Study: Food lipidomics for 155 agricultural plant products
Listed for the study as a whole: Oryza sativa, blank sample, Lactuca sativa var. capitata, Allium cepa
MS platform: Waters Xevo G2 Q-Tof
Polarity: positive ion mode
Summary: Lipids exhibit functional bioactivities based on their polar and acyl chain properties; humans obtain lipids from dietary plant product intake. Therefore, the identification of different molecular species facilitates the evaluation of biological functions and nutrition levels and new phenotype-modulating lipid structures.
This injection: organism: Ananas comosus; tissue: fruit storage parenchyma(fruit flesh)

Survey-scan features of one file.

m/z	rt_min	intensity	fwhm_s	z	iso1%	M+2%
1021.779	5.59	3.6e2	2	-	-	-
839.662	5.59	3.4e2	3	-	-	-
871.677	5.59	3.4e2	2	-	-	-
835.628	5.60	5.7e2	2	-	-	-
721.476	5.60	4.0e2	2	-	-	-
118.088	5.60	3.6e2	3	-	-	-
279.162	5.60	3.2e2	2	-	-	-
427.372	5.60	5.2e2	4	-	-	-
207.161	5.60	4.2e2	4	-	-	-
640.633	5.60	4.2e2	4	-	-	-
139.121	5.60	3.4e2	1	-	-	-
787.600	5.61	1.0e3	6	-	-	-
810.611	5.61	8.1e2	5	-	-	-
664.591	5.61	7.0e2	4	-	-	-
800.616	5.61	6.0e2	3	-	-	-
691.502	5.61	3.8e2	3	-	-	-
169.135	5.62	7.2e2	9	-	-	-
697.485	5.62	4.2e2	4	-	-	-
604.545	5.62	3.8e2	2	-	-	-
715.518	5.62	3.2e2	2	-	-	-
812.623	5.62	7.7e2	3	-	-	-
714.504	5.62	7.2e2	9	-	-	-
129.107	5.62	4.3e2	3	-	-	-
860.637	5.62	3.2e2	4	-	-	-
603.525	5.62	8.7e2	1	-	-	-
219.178	5.62	3.5e2	2	-	-	-
665.584	5.62	3.3e2	3	-	-	-
641.606	5.62	2.7e2	2	-	-	-
577.506	5.63	3.5e2	3	-	-	-
169.124	5.63	3.3e2	2	-	-	-
832.676	5.63	3.0e2	2	-	-	-
714.515	5.63	7.2e2	3	-	-	-
716.509	5.63	6.8e2	2	-	-	-
171.151	5.63	6.7e2	2	-	-	-
761.593	5.64	8.0e2	2	-	-	-
1025.706	5.64	5.9e2	2	-	-	-
651.655	5.64	4.1e2	2	-	-	-
114.093	5.64	3.3e2	4	-	-	-
653.663	5.64	3.2e2	2	-	-	-
860.651	5.65	5.1e2	3	-	-	-
670.635	5.65	4.4e2	4	-	-	-
830.702	5.65	4.0e2	2	-	-	-
392.292	5.65	3.8e2	3	-	-	-
691.519	5.65	2.8e2	3	-	-	-
638.577	5.65	5.5e2	2	-	-	-
785.593	5.65	3.5e2	2	-	-	-
715.504	5.65	3.5e2	3	-	-	-
782.557	5.65	2.9e2	2	-	-	-
811.608	5.66	1.0e3	4	1	40	-
690.503	5.66	6.4e2	6	-	-	-
684.654	5.66	5.3e2	1	-	-	-
821.637	5.66	3.2e2	3	-	-	-
717.523	5.66	3.1e2	4	-	-	-
125.111	5.66	7.2e2	1	-	-	-
859.644	5.66	5.3e2	2	-	-	-
603.533	5.66	5.0e2	2	-	-	-
628.569	5.66	3.0e2	2	-	-	-
241.203	5.66	2.8e2	1	-	-	-
886.666	5.66	5.8e2	2	1	61	-
627.570	5.66	3.9e2	2	-	-	-
875.614	5.67	6.5e2	2	-	-	-
128.107	5.67	5.4e2	2	-	-	-
427.380	5.67	4.7e2	3	-	-	-
183.151	5.67	3.1e2	2	-	-	-
916.562	5.67	7.1e2	6	1	36	-
759.567	5.67	4.7e2	3	-	-	-
810.633	5.67	3.8e2	2	-	-	-
701.502	5.67	3.7e2	2	-	-	-
678.643	5.67	3.6e2	3	-	-	-
1049.722	5.67	3.6e2	4	-	-	-
758.565	5.67	3.5e2	2	-	-	-
171.135	5.67	3.4e2	2	-	-	-
1047.773	5.67	3.4e2	2	-	-	-
688.479	5.68	5.1e2	1	-	-	-
199.175	5.68	5.1e2	3	-	-	-
151.124	5.68	3.4e2	1	-	-	-
822.672	5.68	8.7e2	5	-	-	-
590.559	5.68	7.0e2	3	-	-	-
591.547	5.68	4.4e2	2	-	-	-
886.685	5.68	4.0e2	2	-	-	-
712.493	5.68	3.6e2	2	1	32	-
604.559	5.68	3.6e2	2	-	-	-
761.588	5.69	7.9e2	2	-	-	-
863.658	5.69	6.8e2	2	-	-	-
823.686	5.69	5.0e2	2	-	-	-
632.606	5.69	3.4e2	3	-	-	-
787.611	5.69	9.4e2	4	1	45	-
898.717	5.69	4.8e2	3	-	-	-
822.713	5.69	2.6e2	2	-	-	-
861.713	5.70	9.2e2	2	-	-	-
190.961	5.70	8.5e2	5	-	-	-
842.670	5.70	6.6e2	2	-	-	-
736.650	5.70	6.1e2	3	-	-	-
591.574	5.70	4.4e2	1	-	-	-
614.510	5.70	4.2e2	5	-	-	-
882.715	5.70	3.3e2	3	-	-	-
878.663	5.70	3.0e2	2	-	-	-
863.683	5.70	7.3e2	2	-	-	-
719.540	5.70	5.7e2	7	-	-	-
688.511	5.70	4.9e2	2	-	-	-
856.670	5.70	3.4e2	2	-	-	-
813.629	5.70	3.3e2	3	-	-	-
898.698	5.70	3.3e2	3	-	-	-
883.704	5.70	3.2e2	3	-	-	-
114.091	5.71	3.7e2	2	-	-	-
785.560	5.71	2.8e2	2	-	-	-
861.728	5.71	1.0e3	3	-	-	-
915.580	5.71	6.1e2	2	-	-	-
882.686	5.71	5.3e2	2	-	-	-
996.779	5.71	4.4e2	4	-	-	-
279.168	5.71	3.3e2	2	-	-	-
692.511	5.72	8.0e2	2	-	-	-
782.576	5.72	5.2e2	2	-	-	-
139.126	5.72	4.0e2	6	-	-	-
737.638	5.72	3.5e2	3	-	-	-
978.762	5.72	6.7e2	2	1	78	-
896.721	5.72	6.2e2	2	-	-	-
896.619	5.72	5.7e2	1	-	-	-
887.630	5.72	3.9e2	4	-	-	-
188.958	5.73	1.0e3	7	-	-	-
873.630	5.73	8.3e2	3	-	-	-
842.661	5.73	7.5e2	2	-	-	-
886.649	5.73	6.9e2	7	-	-	-
301.215	5.73	5.5e2	2	-	-	-
856.684	5.73	4.8e2	5	-	-	-
392.296	5.73	3.9e2	1	-	-	-
675.478	5.73	2.8e2	3	-	-	-
814.613	5.73	4.1e2	2	-	-	-
142.123	5.73	3.2e2	6	-	-	-
810.618	5.73	9.6e2	5	-	-	-
169.133	5.73	5.1e2	5	-	-	-
706.627	5.73	3.8e2	2	-	-	-
338.342	5.73	3.7e2	7	-	-	-
978.741	5.74	9.3e2	3	1	49	-
896.703	5.74	6.9e2	4	-	-	-
111.094	5.74	6.8e2	7	-	-	-
716.520	5.74	6.1e2	9	-	-	-
995.766	5.74	5.6e2	4	-	-	-
862.734	5.74	3.0e2	4	-	-	-
693.519	5.75	3.2e2	3	-	-	-
1063.731	5.75	2.8e2	4	-	-	-
869.680	5.76	7.8e2	2	-	-	-
886.668	5.76	7.7e2	3	-	-	-
910.673	5.76	5.5e2	4	1	54	-
710.668	5.77	9.2e2	5	1	63	-
828.653	5.77	6.2e2	4	-	-	-
931.793	5.77	4.3e2	5	1	62	-
785.577	5.77	3.5e2	3	-	-	-
575.501	5.78	3.4e2	3	-	-	-
219.175	5.78	2.7e2	5	-	-	-
816.662	5.79	5.1e2	7	-	-	-
783.559	5.79	4.7e2	4	-	-	-
1071.787	5.79	2.9e2	3	-	-	-
688.494	5.79	5.6e2	6	-	-	-
207.160	5.79	3.6e2	3	-	-	-
155.116	5.79	2.8e2	4	-	-	-
129.103	5.79	5.7e2	3	-	-	-
784.596	5.79	4.5e2	3	1	64	-
1067.709	5.79	4.2e2	6	-	-	-
149.024	5.80	9.0e2	6	-	-	-
614.567	5.80	8.2e2	4	-	-	-
817.647	5.80	4.5e2	3	-	-	-
876.683	5.80	4.3e2	3	-	-	-
1062.814	5.80	2.9e2	2	-	-	-
888.657	5.80	2.8e2	5	-	-	-
814.631	5.80	9.9e2	6	1	62	-
787.605	5.80	9.4e2	4	1	62	-
844.703	5.80	8.0e2	3	-	-	-
1021.796	5.80	7.4e2	5	-	-	-
171.150	5.80	6.9e2	5	-	-	-
167.034	5.80	6.6e2	2	-	-	-
782.554	5.80	3.2e2	4	-	-	-
864.668	5.81	3.4e2	2	-	-	-
828.628	5.81	5.9e2	6	-	-	-
716.511	5.81	5.7e2	3	-	-	-
794.610	5.81	3.8e2	1	-	-	-
1027.742	5.81	3.7e2	5	-	-	-
896.611	5.81	3.0e2	4	-	-	-
338.347	5.81	2.7e2	4	-	-	-
190.958	5.82	9.3e2	5	-	-	-
169.139	5.82	4.8e2	2	-	-	-
693.518	5.82	4.6e2	1	-	-	-
888.558	5.82	7.7e2	2	1	41	-
865.687	5.82	5.0e2	4	-	-	-
207.165	5.82	3.6e2	3	-	-	-
139.123	5.82	3.5e2	3	-	-	-
199.172	5.82	2.8e2	5	-	-	-
690.504	5.83	9.2e2	8	-	-	-
129.099	5.83	7.8e2	2	-	-	-
714.502	5.83	7.6e2	8	-	-	-
814.642	5.83	6.4e2	2	-	-	-
279.162	5.83	5.5e2	2	-	-	-
830.681	5.83	5.0e2	2	-	-	-
125.112	5.83	4.1e2	2	-	-	-
1022.832	5.83	3.6e2	2	-	-	-
904.566	5.83	3.0e2	3	-	-	-
188.960	5.83	9.0e2	12	-	-	-
875.649	5.83	8.3e2	5	-	-	-
761.584	5.83	7.5e2	3	-	-	-
864.708	5.83	4.3e2	5	-	-	-
756.560	5.83	4.6e2	2	-	-	-
697.479	5.83	4.0e2	10	-	-	-
1034.766	5.83	3.1e2	2	1	78	-
392.294	5.84	5.1e2	2	-	-	-
689.490	5.84	3.7e2	2	-	-	-
788.616	5.84	3.4e2	3	-	-	-
1020.796	5.84	3.2e2	1	-	-	-
864.683	5.84	6.3e2	5	-	-	-
817.641	5.84	5.3e2	4	-	-	-
691.509	5.84	5.2e2	3	-	-	-
718.537	5.85	8.4e2	9	-	-	-
872.647	5.85	5.9e2	7	-	-	-
171.143	5.85	5.8e2	3	-	-	-
1021.764	5.85	5.3e2	5	-	-	-
114.091	5.85	3.4e2	3	-	-	-
692.656	5.85	3.2e2	8	-	-	-
810.602	5.86	6.4e2	6	-	-	-
802.626	5.86	4.6e2	8	-	-	-
654.636	5.87	9.6e2	3	-	-	-
682.630	5.87	6.0e2	6	-	-	-
761.605	5.87	6.0e2	10	-	-	-
692.498	5.87	3.2e2	6	-	-	-
894.633	5.87	3.1e2	7	-	-	-
711.629	5.87	3.0e2	5	-	-	-
646.556	5.87	2.7e2	6	-	-	-
811.609	5.89	9.9e2	6	-	-	-
338.341	5.89	5.7e2	7	-	-	-
803.250	5.89	5.5e2	5	-	-	-
167.038	5.89	3.2e2	6	-	-	-
758.557	5.89	3.1e2	8	-	-	-
623.562	5.89	3.0e2	6	-	-	-
719.555	5.90	3.5e2	3	-	-	-
645.533	5.90	3.4e2	6	-	-	-
831.690	5.90	2.8e2	6	-	-	-
873.663	5.90	2.7e2	6	-	-	-
786.253	5.91	5.5e2	6	-	-	-
668.626	5.91	4.1e2	6	-	-	-
847.101	5.91	3.1e2	4	-	-	-
692.534	5.94	6.4e2	6	1	39	-
1047.741	5.94	5.0e2	8	-	-	-
761.577	5.94	4.3e2	5	-	-	-
199.176	5.94	3.4e2	6	-	-	-
836.694	5.94	8.0e2	6	1	42	-
750.667	5.94	7.0e2	5	-	-	-
714.499	5.94	5.2e2	5	-	-	-
877.696	5.94	4.6e2	7	-	-	-
1049.797	5.94	3.3e2	5	-	-	-
1051.749	5.95	5.0e2	3	-	-	-
666.620	5.95	4.8e2	4	-	-	-
997.791	5.95	3.6e2	3	-	-	-
691.500	5.95	3.3e2	3	-	-	-
870.718	5.95	3.0e2	4	-	-	-
861.663	5.96	9.6e2	5	-	-	-
695.463	5.96	6.1e2	2	-	-	-
129.105	5.96	4.2e2	11	-	-	-
888.668	5.96	3.3e2	3	-	-	-
577.518	5.96	3.3e2	5	-	-	-
568.519	5.97	3.0e2	4	-	-	-
855.699	5.99	7.0e2	2	-	-	-
824.633	5.99	5.6e2	3	-	-	-
981.773	5.99	5.4e2	4	-	-	-
169.138	5.99	5.2e2	9	-	-	-
681.617	5.99	3.5e2	9	-	-	-
712.483	5.99	3.3e2	2	-	-	-
788.625	5.99	3.1e2	2	-	-	-
1077.756	5.99	2.8e2	3	-	-	-
1048.780	5.99	6.0e2	3	-	-	-
1022.773	5.99	5.4e2	5	-	-	-
719.541	5.99	5.1e2	5	-	-	-
862.661	5.99	4.7e2	2	-	-	-
667.604	5.99	4.2e2	2	-	-	-
309.225	5.99	3.9e2	1	-	-	-
872.585	5.99	3.8e2	4	-	-	-
114.092	5.99	3.0e2	3	-	-	-
840.660	5.99	3.0e2	3	-	-	-
183.151	5.99	2.9e2	3	-	-	-
147.928	5.99	9.7e2	4	-	-	-
111.092	5.99	5.6e2	3	-	-	-
719.551	5.99	4.5e2	4	-	-	-
1067.724	5.99	3.1e2	3	-	-	-
605.545	5.99	2.9e2	2	-	-	-
980.782	6.00	5.3e2	7	-	-	-
183.145	6.00	3.3e2	2	-	-	-
870.703	6.00	3.3e2	1	1	47	-
207.158	6.00	3.1e2	8	-	-	-
858.714	6.00	7.7e2	2	-	-	-
1027.727	6.00	5.9e2	2	-	-	-
715.497	6.00	5.2e2	2	-	-	-
427.383	6.00	5.0e2	8	-	-	-
1052.746	6.00	3.1e2	7	-	-	-
998.791	6.00	2.8e2	2	-	-	-
1073.796	6.01	6.4e2	3	-	-	-
981.751	6.01	4.6e2	2	-	-	-
401.287	6.01	4.9e2	3	-	-	-
839.660	6.01	3.9e2	1	-	-	-
886.659	6.02	4.9e2	2	-	-	-
833.693	6.02	3.1e2	3	-	-	-
206.155	6.02	2.7e2	3	-	-	-
873.644	6.02	3.6e2	2	-	-	-
887.568	6.02	2.9e2	3	1	45	-
1066.755	6.03	9.4e2	5	-	-	-
1072.796	6.03	7.4e2	4	-	-	-
859.696	6.03	4.9e2	2	-	-	-
862.732	6.03	4.7e2	1	-	-	-
717.524	6.03	3.8e2	2	-	-	-
1023.807	6.03	4.6e2	2	-	-	-
872.623	6.03	4.1e2	2	-	-	-
114.094	6.03	4.1e2	4	-	-	-
888.736	6.03	3.8e2	2	-	-	-
835.625	6.03	3.8e2	3	-	-	-
758.560	6.03	3.7e2	5	-	-	-
851.640	6.03	3.6e2	2	-	-	-
700.248	6.03	3.4e2	3	-	-	-
383.365	6.03	9.9e2	2	-	-	-
716.511	6.03	6.8e2	2	-	-	-
667.599	6.03	3.9e2	2	-	-	-
720.557	6.03	3.0e2	2	-	-	-
871.569	6.03	2.8e2	2	-	-	-
840.642	6.04	8.9e2	5	-	-	-
427.364	6.04	8.1e2	2	-	-	-
787.593	6.04	7.4e2	4	-	-	-
858.739	6.04	7.2e2	2	-	-	-
821.694	6.04	4.7e2	1	-	-	-
301.216	6.04	4.3e2	12	-	-	-
761.599	6.04	4.2e2	5	-	-	-
167.037	6.04	3.6e2	3	-	-	-
219.177	6.04	2.8e2	3	-	-	-
858.701	6.04	8.1e2	4	-	-	-
698.258	6.04	6.9e2	3	1	45	-
1067.749	6.04	5.9e2	3	-	-	-
860.716	6.04	5.8e2	1	-	-	-
889.746	6.04	5.6e2	2	-	-	-
783.572	6.04	3.0e2	5	-	-	-
836.669	6.04	2.8e2	2	-	-	-
886.728	6.05	7.6e2	1	-	-	-
824.667	6.05	4.0e2	2	-	-	-
209.084	6.05	2.6e2	3	-	-	-
688.493	6.05	9.8e2	2	-	-	-
850.629	6.05	6.9e2	5	-	-	-
824.635	6.05	6.2e2	3	-	-	-
699.246	6.05	4.2e2	5	-	-	-
1023.764	6.05	3.2e2	8	-	-	-
1024.836	6.05	2.8e2	2	-	-	-
782.562	6.06	9.2e2	2	-	-	-
879.719	6.06	5.0e2	2	-	-	-
832.710	6.06	5.0e2	3	-	-	-
900.723	6.06	4.4e2	2	-	-	-
392.283	6.06	4.1e2	1	-	-	-
836.634	6.06	2.7e2	2	-	-	-
111.094	6.06	8.4e2	7	-	-	-
692.503	6.06	8.2e2	2	-	-	-
1006.757	6.06	5.1e2	2	-	-	-
888.636	6.06	4.7e2	2	-	-	-
384.373	6.06	4.1e2	4	-	-	-
874.611	6.06	2.7e2	2	-	-	-
859.718	6.07	7.7e2	2	-	-	-
427.381	6.07	6.0e2	2	-	-	-
838.661	6.07	4.9e2	2	-	-	-
199.174	6.07	3.9e2	2	-	-	-
169.133	6.07	6.7e2	14	-	-	-
1055.743	6.07	4.3e2	2	-	-	-
715.518	6.07	3.1e2	3	-	-	-
835.646	6.07	2.7e2	2	-	-	-
688.479	6.08	5.9e2	7	-	-	-
600.533	6.08	2.8e2	2	-	-	-
670.661	6.08	8.0e2	1	-	-	-
1050.791	6.08	5.3e2	3	-	-	-
716.503	6.08	5.1e2	2	-	-	-
823.622	6.08	4.4e2	2	-	-	-
517.301	6.08	3.4e2	2	-	-	-
142.125	6.08	3.0e2	5	-	-	-
840.662	6.09	7.9e2	3	-	-	-
693.534	6.09	4.5e2	7	-	-	-
128.109	6.09	3.6e2	3	-	-	-
139.121	6.09	2.8e2	3	-	-	-
816.662	6.09	5.7e2	5	-	-	-
761.566	6.09	2.9e2	2	-	-	-
719.544	6.10	6.1e2	7	-	-	-
784.567	6.10	3.2e2	5	-	-	-
690.641	6.11	8.0e2	5	1	32	-
171.150	6.11	7.0e2	5	-	-	-
857.707	6.11	5.7e2	3	-	-	-
427.377	6.11	4.9e2	7	1	28	-
129.105	6.11	4.7e2	4	-	-	-
690.509	6.11	7.4e2	12	1	38	-
383.374	6.11	3.2e2	7	-	-	-
787.601	6.12	6.4e2	7	1	22	-
279.156	6.12	5.8e2	10	-	-	-
690.625	6.13	9.6e2	4	-	-	-
727.715	6.13	7.1e2	5	1	38	-
183.151	6.13	4.5e2	3	-	-	-
849.654	6.14	8.7e2	3	-	-	-
383.361	6.14	4.5e2	4	-	-	-
577.531	6.14	2.9e2	5	-	-	-
1029.744	6.15	4.0e2	8	-	-	-
758.561	6.15	3.7e2	5	-	-	-
675.500	6.15	3.4e2	5	-	-	-
1044.712	6.16	5.1e2	4	-	-	-
338.344	6.16	3.5e2	10	-	-	-
1036.820	6.16	2.9e2	5	-	-	-
